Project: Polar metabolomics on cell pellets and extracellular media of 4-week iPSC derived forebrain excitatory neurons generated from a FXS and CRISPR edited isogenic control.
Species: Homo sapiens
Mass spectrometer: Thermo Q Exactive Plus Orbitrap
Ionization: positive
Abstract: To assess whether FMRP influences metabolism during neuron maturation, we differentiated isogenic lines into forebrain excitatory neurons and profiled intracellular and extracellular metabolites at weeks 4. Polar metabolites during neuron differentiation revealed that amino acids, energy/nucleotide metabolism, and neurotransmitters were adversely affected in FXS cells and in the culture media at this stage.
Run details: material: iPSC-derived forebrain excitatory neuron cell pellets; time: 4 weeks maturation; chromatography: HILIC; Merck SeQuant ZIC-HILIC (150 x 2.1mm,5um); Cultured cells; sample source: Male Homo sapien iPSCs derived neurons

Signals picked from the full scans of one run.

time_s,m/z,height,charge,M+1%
816,303.921,7.3e4,-,-
816,163.033,6.5e4,-,-
816,171.077,3.8e4,-,-
817,222.921,1.4e5,-,-
817,186.961,7.9e4,-,-
817,161.999,4.0e4,-,-
817,167.090,3.3e4,-,-
818,197.092,3.6e4,-,-
820,166.065,1.9e5,-,-
820,217.950,1.1e5,-,-
820,183.102,3.8e4,-,-
820,139.076,3.8e4,-,-
820,126.103,3.6e4,-,-
820,392.288,2.7e4,-,-
821,220.925,2.4e5,-,-
821,325.903,4.6e4,-,-
821,209.154,4.5e4,-,-
821,297.916,4.1e4,-,-
821,185.165,4.0e4,-,-
821,238.898,4.0e4,-,-
821,106.053,4.0e4,-,-
821,180.139,3.6e4,-,-
821,214.253,2.7e4,-,-
823,205.004,5.3e4,-,-
823,234.149,4.3e4,-,-
823,76.040,3.7e4,-,-
824,126.078,3.7e4,-,-
824,181.122,3.6e4,-,-
824,429.279,3.6e4,-,-
824,375.938,3.6e4,-,-
826,173.117,4.1e4,-,-
826,107.086,3.5e4,-,-
827,137.107,3.2e4,-,-
829,74.061,7.5e5,-,-
829,153.091,4.8e4,-,-
829,135.117,4.4e4,-,-
829,140.021,3.4e4,-,-
830,223.955,1.7e5,-,-
830,198.149,3.5e4,-,-
830,236.899,3.5e4,-,-
830,123.117,3.3e4,-,-
832,354.036,4.9e4,-,-
832,167.154,3.5e4,-,-
833,218.984,1.3e5,-,-
833,106.052,4.8e4,-,-
833,301.932,4.3e4,-,-
835,209.190,4.6e4,-,-
835,261.952,4.5e4,-,-
835,134.073,3.8e4,-,-
836,145.109,5.6e4,-,-
836,302.966,4.3e4,-,-
836,84.064,4.2e4,-,-
836,311.269,4.1e4,-,-
836,358.234,3.9e4,-,-
836,222.149,3.8e4,-,-
837,454.870,5.0e4,-,-
837,183.113,4.2e4,-,-
837,193.123,4.0e4,-,-
837,113.112,3.7e4,-,-
837,192.175,3.3e4,-,-
839,200.237,4.0e4,-,-
839,240.143,3.9e4,-,-
839,171.077,3.9e4,-,-
839,159.077,3.6e4,-,-
839,211.108,3.1e4,-,-
839,110.097,3.0e4,-,-
840,220.170,3.5e4,-,-
840,211.097,3.4e4,-,-
840,213.094,3.2e4,-,-
840,429.279,2.9e4,-,-
842,150.103,3.6e4,-,-
842,179.118,3.3e4,-,-
843,118.087,8.5e5,-,-
843,242.999,8.9e4,-,-
843,135.117,4.4e4,-,-
843,185.165,3.8e4,-,-
843,281.939,3.7e4,-,-
843,199.015,3.3e4,-,-
845,157.989,4.9e4,-,-
845,206.191,3.7e4,-,-
846,164.067,9.8e5,-,-
846,89.108,6.9e5,-,-
846,281.164,3.9e4,-,-
846,398.265,3.8e4,-,-
846,197.092,3.7e4,-,-
846,256.263,2.9e4,-,-
848,203.007,3.0e5,-,-
848,278.881,4.3e4,-,-
848,322.965,4.1e4,-,-
848,105.070,3.7e4,-,-
848,392.288,3.5e4,-,-
848,112.040,3.1e4,-,-
849,145.934,5.8e4,-,-
849,255.195,2.9e4,-,-
851,196.126,4.0e4,-,-
852,149.096,4.3e4,-,-
852,232.170,4.1e4,-,-
853,204.008,4.6e4,-,-
853,326.280,4.0e4,-,-
853,365.207,4.0e4,-,-
853,142.098,3.9e4,-,-
853,388.181,3.8e4,-,-
853,198.001,3.3e4,-,-
855,118.087,8.8e5,-,-
855,167.090,5.2e4,-,-
855,309.227,4.7e4,-,-
855,219.983,3.7e4,-,-
855,127.062,3.6e4,-,-
855,252.159,3.6e4,-,-
855,163.087,3.1e4,-,-
856,209.165,4.4e4,-,-
856,139.098,4.3e4,-,-
856,105.111,4.3e4,-,-
856,211.097,4.2e4,-,-
856,76.040,3.7e4,-,-
856,175.098,3.6e4,-,-
856,158.093,3.2e4,-,-
858,74.095,6.4e4,-,-
858,170.093,4.2e4,-,-
858,280.169,2.8e4,-,-
859,83.061,7.7e5,-,-
859,114.105,4.5e4,-,-
859,358.233,3.6e4,-,-
859,177.128,3.5e4,-,-
859,173.137,3.3e4,-,-
861,126.078,4.6e4,-,-
861,182.081,3.9e4,-,-
861,213.094,3.9e4,-,-
862,139.018,6.7e5,1,6
862,200.237,5.0e4,-,-
862,106.052,4.3e4,-,-
862,150.103,4.0e4,-,-
862,200.165,3.8e4,-,-
862,274.910,3.7e4,-,-
862,190.144,3.5e4,-,-
862,134.081,3.4e4,-,-
862,113.104,3.4e4,-,-
864,201.160,5.0e4,-,-
864,209.190,3.9e4,-,-
865,89.108,8.6e5,-,-
867,124.041,2.1e5,-,-
867,76.040,5.2e4,-,-
867,117.091,4.8e4,-,-
867,83.050,4.4e4,-,-
867,165.077,3.2e4,-,-
868,216.123,5.3e4,-,-
868,212.085,4.8e4,-,-
868,212.212,4.7e4,-,-
868,240.143,4.2e4,-,-
869,79.042,5.0e4,-,-
869,302.966,3.8e4,-,-
869,179.118,3.7e4,-,-
869,398.265,3.5e4,-,-
869,121.101,3.4e4,-,-
871,280.984,6.9e4,-,-
871,117.139,5.1e4,-,-
871,125.096,3.2e4,-,-
872,310.216,5.1e4,-,-
872,115.076,4.2e4,-,-
874,178.086,5.8e4,-,-
874,232.170,4.7e4,-,-
874,135.081,4.1e4,-,-
874,274.994,3.7e4,-,-
874,127.062,3.6e4,-,-
874,206.190,3.5e4,-,-
874,214.217,3.5e4,-,-
875,125.038,2.4e5,-,-
875,181.031,6.0e4,-,-
875,135.117,4.9e4,-,-
875,167.154,3.6e4,-,-
875,351.937,3.5e4,-,-
877,104.071,6.2e5,-,-
877,180.045,1.1e5,-,-
877,383.218,4.8e4,-,-
877,150.103,4.7e4,-,-
877,137.107,4.4e4,-,-
877,192.102,3.6e4,-,-
877,126.075,3.2e4,-,-
878,400.244,5.8e4,-,-
878,87.100,4.0e4,-,-
878,105.070,3.7e4,-,-
878,180.138,3.6e4,-,-
880,192.138,4.9e4,-,-
880,149.096,4.3e4,-,-
881,254.175,5.2e4,-,-
881,212.212,4.8e4,-,-
881,126.103,4.8e4,-,-
881,99.067,4.5e4,-,-
881,198.149,4.1e4,-,-
881,142.098,3.4e4,-,-
881,227.201,3.2e4,-,-
883,123.117,5.0e4,-,-
883,365.207,4.2e4,-,-
883,175.098,3.7e4,-,-
883,137.096,3.6e4,-,-
884,74.095,8.4e4,-,-
884,164.093,3.6e4,-,-
884,183.102,3.5e4,-,-
884,213.094,3.3e4,-,-
885,230.175,3.9e4,-,-
